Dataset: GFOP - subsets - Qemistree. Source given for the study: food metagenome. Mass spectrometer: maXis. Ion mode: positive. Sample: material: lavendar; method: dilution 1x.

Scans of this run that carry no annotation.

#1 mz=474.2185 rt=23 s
M/Z:
86.0962; 87.1016; 127.0386; 132.1017; 133.1053; 136.0622; 145.0439; 241.0665; 268.1068; 287.1046
rel_int:
469; 63; 97; 999; 86; 494; 42; 47; 142; 58

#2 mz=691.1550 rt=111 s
M/Z:
219.0182; 237.0273; 289.0391; 349.0889; 365.0551; 366.0550; 383.0649; 384.0671; 401.0746; 691.1550
rel_int:
54; 111; 40; 96; 203; 45; 999; 189; 72; 104

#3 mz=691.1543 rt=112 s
M/Z:
219.0171; 237.0282; 275.0242; 289.0396; 365.0548; 366.0573; 383.0649; 384.0683; 401.0765; 691.1535
rel_int:
58; 94; 36; 45; 251; 41; 999; 187; 104; 86

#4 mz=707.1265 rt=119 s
M/Z:
234.9890; 277.9872; 278.9945; 290.9925; 361.0205; 363.0159; 364.0200; 381.0255; 382.0293; 399.0383
rel_int:
93; 39; 42; 35; 88; 999; 206; 256; 59; 34

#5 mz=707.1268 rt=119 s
M/Z:
234.9886; 277.9846; 278.9928; 290.9933; 361.0199; 363.0159; 364.0189; 378.0252; 381.0264; 382.0301
rel_int:
93; 34; 40; 32; 68; 999; 210; 31; 243; 51

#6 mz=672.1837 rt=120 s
M/Z:
147.0433; 165.0541; 187.0359; 349.0887; 350.0921; 383.0645
rel_int:
70; 184; 89; 999; 116; 86

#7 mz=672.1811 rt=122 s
M/Z:
147.0436; 165.0541; 185.0411; 187.0365; 349.0891; 350.0926; 383.0663
rel_int:
51; 150; 31; 88; 999; 118; 71

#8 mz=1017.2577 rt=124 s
M/Z:
349.0869; 365.0550; 371.0708; 383.0652; 384.0640; 401.0758; 511.0888; 691.1572; 692.1586; 693.1628
rel_int:
42; 151; 78; 999; 181; 94; 57; 985; 351; 102

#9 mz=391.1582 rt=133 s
M/Z:
389.1837; 391.1569
rel_int:
133; 999

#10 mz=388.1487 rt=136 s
M/Z:
97.0241; 109.0289; 127.0381; 145.0465; 213.0668; 222.0733; 237.0260; 275.0792; 293.0871; 311.0996
rel_int:
194; 143; 161; 292; 167; 223; 278; 254; 999; 458

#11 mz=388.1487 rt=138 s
M/Z:
85.0276; 97.0278; 115.0378; 145.0484; 189.0076; 201.0081; 222.0745; 237.0266; 293.0899; 311.1021
rel_int:
189; 130; 126; 170; 112; 122; 109; 219; 999; 333

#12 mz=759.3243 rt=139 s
M/Z:
388.1494; 388.6519; 391.1572; 392.1603; 393.1594
rel_int:
158; 53; 999; 190; 32

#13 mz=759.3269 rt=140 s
M/Z:
388.1479; 391.1582; 392.1616; 393.1623
rel_int:
144; 999; 178; 31

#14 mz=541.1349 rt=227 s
M/Z:
137.0592; 151.0749; 163.0389; 251.0699; 269.0803; 287.1277; 313.1417; 331.1550; 387.1114; 405.1222
rel_int:
507; 434; 498; 814; 467; 878; 592; 999; 418; 623

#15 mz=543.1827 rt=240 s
M/Z:
137.0589; 151.0737; 266.0802; 271.0587; 281.1151; 285.1121; 287.1290; 313.1431; 331.1562; 543.1836
rel_int:
273; 328; 282; 369; 200; 221; 503; 400; 605; 999

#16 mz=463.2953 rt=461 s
M/Z:
133.1008; 183.0421; 245.0702; 337.2709; 461.2965
rel_int:
730; 342; 359; 999; 500

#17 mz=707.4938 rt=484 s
M/Z:
123.1179; 133.0988; 135.1161; 147.1195; 235.2073; 253.2197; 487.4161; 707.4910
rel_int:
20; 18; 27; 16; 20; 30; 14; 999

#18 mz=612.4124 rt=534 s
M/Z:
191.1011; 245.1579; 277.1770; 447.2932; 491.3887; 609.3206; 609.3588; 612.4161
rel_int:
73; 56; 57; 54; 63; 56; 67; 999

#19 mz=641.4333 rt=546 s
M/Z:
517.3903; 638.2914; 639.4048; 641.4375
rel_int:
121; 40; 41; 999

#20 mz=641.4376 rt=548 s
M/Z:
157.1031; 175.1346; 259.1689; 303.1507; 578.2802; 638.3061; 641.4337
rel_int:
40; 39; 44; 41; 48; 161; 999

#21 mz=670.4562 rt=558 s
M/Z:
155.0104; 575.5072; 667.4082; 668.4139; 670.4540
rel_int:
46; 115; 132; 52; 999

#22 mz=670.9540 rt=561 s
M/Z:
107.0867; 313.2811; 573.4876; 575.5062; 667.4247; 668.4056; 669.4154; 670.9563
rel_int:
69; 73; 89; 232; 76; 79; 83; 999

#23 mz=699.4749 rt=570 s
M/Z:
263.2356; 575.5046; 576.5065; 577.5310; 578.5208; 598.4906; 599.4978; 601.5127; 697.4763; 699.4763
rel_int:
42; 192; 74; 51; 51; 39; 71; 44; 46; 999

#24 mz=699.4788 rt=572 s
M/Z:
573.4871; 575.5048; 576.5054; 577.5214; 599.5096; 600.5164; 601.5181; 696.4548; 699.4779
rel_int:
46; 160; 73; 89; 45; 44; 41; 38; 999

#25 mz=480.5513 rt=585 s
M/Z:
478.5301; 480.5533
rel_int:
54; 999

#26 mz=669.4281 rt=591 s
M/Z:
313.2830; 573.4903; 575.5011; 646.4285; 646.9299; 667.3984; 669.4315
rel_int:
53; 49; 243; 109; 61; 226; 999

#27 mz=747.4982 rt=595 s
M/Z:
117.0912; 148.9970; 389.2516; 447.2921; 599.5029; 600.5026; 603.5347; 621.4844; 622.4896; 747.4991
rel_int:
147; 999; 214; 146; 252; 121; 220; 689; 298; 750

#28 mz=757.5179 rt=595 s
M/Z:
183.0382; 184.0307; 184.0725; 185.0760; 629.4393; 629.5466; 631.5680; 632.5707; 755.4541; 757.5193
rel_int:
31; 31; 936; 55; 41; 32; 223; 86; 126; 999

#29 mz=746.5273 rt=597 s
M/Z:
148.9972; 447.2921; 467.2509; 505.3338; 563.3737; 599.5052; 600.5071; 603.5282; 621.4848; 622.4891
rel_int:
999; 156; 139; 147; 120; 277; 198; 245; 546; 218

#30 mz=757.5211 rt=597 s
M/Z:
184.0732; 185.0777; 575.5034; 629.4395; 630.4351; 631.5670; 632.5696; 755.4506; 757.5198
rel_int:
815; 41; 30; 89; 38; 228; 110; 140; 999

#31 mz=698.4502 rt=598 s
M/Z:
120.9669; 384.3219; 573.4943; 574.4888; 575.5048; 576.5062; 597.4893; 598.4928; 599.4982; 698.4506
rel_int:
87; 84; 156; 65; 350; 51; 139; 70; 163; 999

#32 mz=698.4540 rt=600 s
M/Z:
384.3287; 573.4825; 575.5055; 576.5018; 597.4911; 598.4877; 599.5078; 603.5370; 675.4528; 698.4516
rel_int:
84; 194; 345; 85; 125; 76; 77; 78; 95; 999

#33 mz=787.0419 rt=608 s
M/Z:
184.0728; 447.2963; 599.5092; 600.5077; 657.5757; 658.5852; 659.5959; 660.5933; 785.5373; 787.0401
rel_int:
279; 31; 129; 81; 65; 54; 109; 34; 81; 999

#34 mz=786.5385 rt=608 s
M/Z:
183.0410; 184.0732; 337.2747; 599.5031; 600.4996; 657.5803; 658.5849; 659.6053; 660.6021; 786.5375
rel_int:
23; 205; 33; 73; 31; 71; 21; 54; 33; 999

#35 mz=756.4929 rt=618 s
M/Z:
183.0407; 184.0736; 337.2728; 369.3382; 573.4817; 629.5604; 631.5685; 632.5699; 733.4977; 756.4901
rel_int:
45; 379; 35; 30; 33; 34; 212; 72; 31; 999

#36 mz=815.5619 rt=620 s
M/Z:
157.1064; 184.0741; 215.1382; 337.1071; 505.3338; 631.5712; 632.5705; 673.6117; 674.6086; 815.5600
rel_int:
14; 56; 15; 47; 16; 48; 21; 39; 15; 999

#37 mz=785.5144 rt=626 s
M/Z:
184.0723; 397.3670; 599.5037; 600.5073; 601.5193; 657.5842; 658.5871; 659.5942; 660.6017; 785.5130
rel_int:
263; 42; 186; 47; 41; 159; 85; 105; 51; 999

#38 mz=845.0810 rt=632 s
M/Z:
184.0745; 505.3354; 621.4192; 657.5713; 659.6078; 660.6091; 843.3868; 843.5066; 843.5731; 845.0816
rel_int:
19; 30; 31; 25; 60; 42; 20; 39; 129; 999

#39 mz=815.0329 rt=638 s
M/Z:
184.0728; 337.1747; 359.2076; 533.3315; 575.5032; 631.5664; 649.4202; 791.5340; 792.0596; 815.0385
rel_int:
52; 26; 29; 38; 26; 59; 26; 43; 27; 999

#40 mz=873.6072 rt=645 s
M/Z:
505.3348; 873.6028
rel_int:
35; 999

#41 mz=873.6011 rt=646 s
M/Z:
117.0909; 140.0665; 175.1314; 186.1233; 389.2428; 505.3183; 563.3829; 621.4084; 679.4506; 873.6027
rel_int:
24; 17; 21; 16; 25; 18; 17; 17; 19; 999

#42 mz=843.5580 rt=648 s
M/Z:
117.0926; 157.1216; 417.2496; 475.2941; 533.3231; 599.4963; 649.4047; 659.5951; 707.4550; 843.5555
rel_int:
24; 31; 27; 35; 21; 30; 25; 23; 37; 999

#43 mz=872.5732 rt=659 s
M/Z:
87.0460; 200.1216; 417.2438; 475.2859; 591.3664; 649.4098; 707.4514; 765.4952; 849.5695; 872.5766
rel_int:
27; 22; 40; 25; 24; 27; 19; 28; 20; 999

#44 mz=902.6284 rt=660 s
M/Z:
186.1235; 447.2890; 505.3351; 563.3811; 621.4183; 795.5573; 902.6208
rel_int:
30; 32; 25; 24; 37; 27; 999

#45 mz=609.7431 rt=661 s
M/Z:
323.3060; 389.2509; 609.7459
rel_int:
54; 66; 999

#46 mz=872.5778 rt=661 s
M/Z:
649.4133; 872.5760
rel_int:
49; 999

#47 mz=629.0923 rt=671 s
M/Z:
497.3366; 629.0933
rel_int:
38; 999

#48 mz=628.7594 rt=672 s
M/Z:
186.1245; 389.2502; 625.3856; 628.7591
rel_int:
30; 29; 32; 999

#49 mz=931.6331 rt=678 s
M/Z:
175.1305; 475.2943; 533.3289; 649.4099; 707.4432; 765.4951; 928.1429; 928.6474; 929.1147; 931.6357
rel_int:
28; 30; 25; 37; 39; 36; 36; 35; 25; 999

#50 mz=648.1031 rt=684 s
M/Z:
337.0979; 648.1060
rel_int:
60; 999

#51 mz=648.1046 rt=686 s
M/Z:
337.1060; 389.2526; 438.2899; 447.2872; 621.4122; 648.1041
rel_int:
29; 24; 29; 23; 22; 999

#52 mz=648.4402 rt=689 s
M/Z:
313.1992; 337.1067; 380.2421; 409.7674; 438.3008; 505.3371; 563.3730; 648.4406
rel_int:
19; 29; 16; 24; 22; 18; 14; 999

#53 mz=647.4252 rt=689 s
M/Z:
313.2000; 337.1010; 447.2886; 632.4254; 632.7552; 647.4218
rel_int:
72; 94; 71; 52; 54; 999

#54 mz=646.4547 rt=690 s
M/Z:
175.1345; 329.0612; 351.7283; 389.2414; 438.2897; 467.3053; 632.0887; 632.4278
rel_int:
407; 465; 433; 402; 687; 624; 444; 999

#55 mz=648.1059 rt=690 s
M/Z:
322.2046; 337.1039; 417.2502; 447.2851; 467.3154; 481.3023; 505.3336; 632.0897; 632.4214; 648.1063
rel_int:
13; 26; 21; 18; 20; 14; 14; 14; 24; 999

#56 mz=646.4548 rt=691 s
M/Z:
337.1094; 389.2537; 447.2910; 621.4246; 632.0934
rel_int:
818; 960; 584; 532; 999

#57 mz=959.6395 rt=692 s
M/Z:
87.0455; 157.1229; 175.1296; 200.1226; 475.2819; 563.3873; 707.4594; 959.6404
rel_int:
28; 46; 33; 41; 30; 31; 27; 999

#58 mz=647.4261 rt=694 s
M/Z:
337.1082; 621.4208; 632.0831; 647.4244
rel_int:
74; 74; 101; 999

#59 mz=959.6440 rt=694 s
M/Z:
765.4941; 959.6374
rel_int:
56; 999

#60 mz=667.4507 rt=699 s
M/Z:
510.5627; 538.5831; 667.4510
rel_int:
41; 58; 999

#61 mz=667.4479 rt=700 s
M/Z:
438.2889; 467.3148; 651.7636; 667.4506
rel_int:
36; 34; 25; 999

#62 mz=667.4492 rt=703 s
M/Z:
157.1028; 313.1966; 389.2550; 438.7830; 447.2878; 522.5946; 538.5774; 651.7720; 652.0920; 667.4494
rel_int:
16; 15; 16; 17; 20; 18; 22; 37; 24; 999

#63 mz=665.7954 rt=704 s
M/Z:
283.2688; 438.2929; 447.2963; 475.2802; 510.5621; 538.5763; 539.5928; 621.4114; 652.0935; 663.4700
rel_int:
980; 870; 888; 999; 842; 990; 721; 953; 786; 721

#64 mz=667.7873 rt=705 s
M/Z:
157.1017; 438.7859; 452.2823; 467.8166; 538.5908; 651.4406; 651.7686; 652.1119; 661.8710; 667.7892
rel_int:
12; 11; 13; 13; 13; 11; 13; 14; 12; 999

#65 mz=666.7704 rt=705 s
M/Z:
380.2472; 409.2755; 447.2959; 467.3112; 510.5607; 651.7775; 666.7709
rel_int:
64; 59; 67; 62; 61; 39; 999

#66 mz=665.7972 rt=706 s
M/Z:
313.1992; 359.2088; 409.2727; 447.2940; 467.8095; 475.2955; 510.5657; 538.5956; 651.7683; 652.1070
rel_int:
474; 502; 660; 666; 576; 621; 547; 519; 999; 768

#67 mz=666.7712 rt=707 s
M/Z:
438.2911; 439.2935; 467.3130; 496.3282; 563.3730; 621.4145; 651.7662; 652.4528; 663.4675; 666.7674
rel_int:
67; 60; 61; 57; 72; 61; 85; 65; 59; 999

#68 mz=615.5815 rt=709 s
M/Z:
615.5797
rel_int:
999

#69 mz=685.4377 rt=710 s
M/Z:
685.2396; 685.4363
rel_int:
5; 999

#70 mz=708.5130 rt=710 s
M/Z:
495.2676; 496.2694; 551.3300; 552.3328; 607.3915; 608.3988; 609.3944; 663.4542; 664.4578; 665.4576
rel_int:
557; 161; 826; 388; 999; 446; 128; 845; 449; 107

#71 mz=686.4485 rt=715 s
M/Z:
591.3745; 670.7866; 671.1246; 683.3802; 686.4489
rel_int:
29; 34; 32; 34; 999

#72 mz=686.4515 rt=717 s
M/Z:
559.5198; 563.3693; 670.7791; 671.1179; 686.4532
rel_int:
34; 32; 72; 57; 999

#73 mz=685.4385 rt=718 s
M/Z:
438.2930; 467.2992; 477.2863; 559.5226; 670.7728; 671.1227; 671.4562; 671.7890; 685.4379
rel_int:
90; 87; 79; 80; 151; 109; 89; 106; 999

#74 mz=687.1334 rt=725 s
M/Z:
351.2296; 380.2559; 409.2694; 438.2906; 447.2856; 496.3407; 685.3603; 685.4362; 687.1348
rel_int:
15; 15; 18; 15; 21; 15; 21; 135; 999

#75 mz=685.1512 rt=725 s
M/Z:
452.2827; 467.3068
rel_int:
976; 999

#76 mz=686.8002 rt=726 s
M/Z:
99.0823; 409.2675; 438.2799; 447.2999; 467.3078; 686.8003
rel_int:
25; 28; 22; 19; 22; 999

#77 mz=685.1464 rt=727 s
M/Z:
438.2805; 496.3206
rel_int:
999; 974

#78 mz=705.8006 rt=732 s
M/Z:
87.0432; 575.4986; 597.4865; 687.1454; 690.1287; 690.4670; 705.8011
rel_int:
51; 69; 44; 47; 43; 77; 999

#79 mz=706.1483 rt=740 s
M/Z:
663.4617; 690.1172; 690.4650; 706.1465
rel_int:
44; 51; 37; 999

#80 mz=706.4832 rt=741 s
M/Z:
134.9826; 690.4771; 706.4829
rel_int:
32; 24; 999

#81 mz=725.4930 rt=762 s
M/Z:
148.9966; 575.4995; 597.4897; 598.4897; 685.4304; 686.4458; 722.4840; 723.4948; 723.6022; 725.4935
rel_int:
257; 104; 148; 107; 124; 68; 74; 175; 69; 999

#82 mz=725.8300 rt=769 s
M/Z:
148.9951; 575.5035; 597.4868; 598.4927; 600.4971; 685.4380; 686.4459; 723.4946; 725.8290
rel_int:
119; 28; 85; 32; 28; 76; 50; 76; 999

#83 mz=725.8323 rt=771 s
M/Z:
148.9960; 597.4861; 685.4306; 686.4434; 723.4882; 725.8268
rel_int:
84; 81; 72; 55; 86; 999
